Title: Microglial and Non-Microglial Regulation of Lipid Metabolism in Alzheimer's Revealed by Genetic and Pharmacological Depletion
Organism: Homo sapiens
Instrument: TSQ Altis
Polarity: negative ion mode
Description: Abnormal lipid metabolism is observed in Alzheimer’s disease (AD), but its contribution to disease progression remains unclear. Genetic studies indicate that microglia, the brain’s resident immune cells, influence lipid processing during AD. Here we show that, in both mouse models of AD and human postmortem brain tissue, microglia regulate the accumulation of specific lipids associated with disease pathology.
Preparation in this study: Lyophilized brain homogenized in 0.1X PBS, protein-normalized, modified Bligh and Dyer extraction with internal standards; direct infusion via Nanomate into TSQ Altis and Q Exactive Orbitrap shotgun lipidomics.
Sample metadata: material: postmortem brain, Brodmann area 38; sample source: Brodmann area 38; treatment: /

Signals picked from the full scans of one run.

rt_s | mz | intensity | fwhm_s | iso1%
18 | 840.0 | 2.2e4 | 10 | -
18 | 691.3 | 2.0e4 | 6 | -
18 | 627.0 | 1.7e4 | 7 | -
18 | 815.3 | 1.6e4 | 4 | -
18 | 653.9 | 1.4e4 | 4 | -
18 | 641.0 | 1.4e4 | 3 | -
18 | 892.1 | 3.5e4 | 7 | -
18 | 622.6 | 2.8e4 | 5 | -
18 | 930.7 | 2.0e4 | 7 | -
18 | 707.3 | 1.9e4 | 6 | -
19 | 830.4 | 2.6e4 | 5 | -
19 | 731.9 | 2.6e4 | 3 | -
19 | 624.0 | 2.3e4 | 3 | -
19 | 977.7 | 2.3e4 | 3 | -
19 | 756.6 | 2.1e4 | 4 | -
19 | 632.1 | 2.1e4 | 7 | -
19 | 998.2 | 1.2e4 | 4 | -
20 | 788.6 | 7.4e5 | 3 | 45
20 | 824.5 | 1.7e5 | 3 | -
20 | 786.5 | 1.6e5 | 3 | -
20 | 783.5 | 1.6e5 | 3 | -
20 | 823.6 | 1.6e5 | 4 | -
20 | 785.5 | 1.3e5 | 4 | -
20 | 840.5 | 1.2e5 | 5 | -
20 | 782.6 | 1.2e5 | 3 | -
20 | 781.6 | 1.1e5 | 4 | -
20 | 858.6 | 1.1e5 | 6 | -
20 | 780.6 | 1.0e5 | 4 | -
20 | 852.6 | 1.0e5 | 3 | -
20 | 828.5 | 8.0e4 | 3 | -
20 | 856.6 | 7.7e4 | 4 | -
20 | 857.5 | 7.1e4 | 5 | -
20 | 827.5 | 6.8e4 | 3 | -
20 | 813.5 | 6.3e4 | 5 | -
20 | 807.5 | 5.9e4 | 7 | -
20 | 802.5 | 5.9e4 | 4 | -
20 | 855.5 | 5.7e4 | 3 | -
20 | 844.3 | 5.5e4 | 4 | -
20 | 871.0 | 4.6e4 | 7 | -
20 | 920.8 | 4.4e4 | 12 | -
